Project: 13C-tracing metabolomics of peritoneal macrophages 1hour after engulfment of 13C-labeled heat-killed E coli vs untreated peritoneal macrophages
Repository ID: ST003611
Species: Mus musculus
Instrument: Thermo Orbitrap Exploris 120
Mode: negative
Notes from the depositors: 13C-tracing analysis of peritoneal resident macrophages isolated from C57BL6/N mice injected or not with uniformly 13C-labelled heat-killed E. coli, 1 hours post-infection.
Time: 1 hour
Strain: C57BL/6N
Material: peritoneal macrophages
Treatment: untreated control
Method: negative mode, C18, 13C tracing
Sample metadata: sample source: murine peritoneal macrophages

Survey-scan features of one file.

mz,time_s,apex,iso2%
204.124,102,1.3e5,-
106.041,102,1.2e5,-
201.113,102,9.1e5,-
199.098,102,5.7e5,-
159.103,102,3.8e5,-
87.009,102,3.0e5,-
155.108,102,1.1e5,-
179.035,102,8.5e4,-
85.029,102,3.6e5,-
173.082,102,1.2e5,-
253.108,102,8.4e4,-
243.171,103,2.4e5,-
213.012,103,3.6e5,-
185.028,103,2.8e5,-
283.083,103,1.6e5,-
255.087,103,5.0e5,-
233.103,103,1.4e5,-
262.138,103,8.3e4,-
153.092,104,2.2e5,-
360.239,104,2.0e5,-
503.214,104,9.8e4,-
182.010,104,3.9e5,-
353.049,104,4.0e5,-
361.150,104,5.7e5,-
213.113,104,4.6e5,-
231.160,104,3.3e5,-
277.156,104,2.8e5,-
231.124,104,1.9e5,-
335.171,104,1.1e5,-
517.229,104,9.6e4,-
275.150,105,8.7e5,-
295.123,105,4.0e5,-
183.103,105,3.5e5,-
263.150,105,2.1e5,-
485.203,105,1.4e5,-
397.187,105,1.3e5,-
455.193,105,1.0e5,-
441.177,105,1.0e5,-
381.155,105,9.1e4,-
243.160,105,7.2e5,-
214.145,105,4.4e5,-
165.056,105,2.6e5,-
203.129,105,2.2e5,-
297.171,105,1.9e5,-
205.144,105,1.6e5,-
367.176,105,1.1e5,-
455.229,105,1.1e5,-
469.208,105,1.0e5,-
499.219,105,1.0e5,-
515.250,105,9.6e4,-
425.182,105,9.3e4,-
529.229,105,9.0e4,-
513.234,105,8.9e4,-
184.098,105,8.5e4,-
559.276,105,8.4e4,-
347.135,105,4.0e5,-
293.107,105,2.7e5,-
277.129,105,2.6e5,-
211.134,105,2.5e5,-
263.114,105,1.7e5,-
463.092,105,1.3e5,-
499.255,105,1.1e5,-
439.197,105,1.0e5,-
395.171,105,9.1e4,-
381.192,105,8.5e4,-
483.224,105,8.4e4,-
217.108,105,9.5e5,-
239.129,105,5.4e5,-
333.192,105,4.8e5,-
408.151,105,4.5e5,-
159.066,105,4.4e5,-
323.090,105,3.4e5,-
189.113,105,3.0e5,-
333.119,105,2.7e5,-
210.041,105,2.3e5,-
391.161,105,1.7e5,-
364.125,105,1.7e5,-
396.188,105,1.4e5,-
337.106,105,1.2e5,-
411.203,105,1.2e5,-
325.087,105,1.1e5,-
545.261,105,1.0e5,-
383.208,105,9.3e4,-
405.049,105,8.7e4,-
245.139,106,7.8e5,-
234.064,106,7.3e5,-
350.109,106,4.1e5,-
242.070,106,3.1e5,-
231.087,106,3.1e5,-
381.132,106,2.7e5,-
422.167,106,1.9e5,-
87.045,106,1.6e5,-
195.139,106,1.4e5,-
339.181,106,1.3e5,-
385.223,106,1.3e5,-
531.245,106,1.1e5,-
392.120,106,1.0e5,-
457.244,106,1.0e5,-
529.266,106,9.9e4,-
165.019,106,8.7e4,-
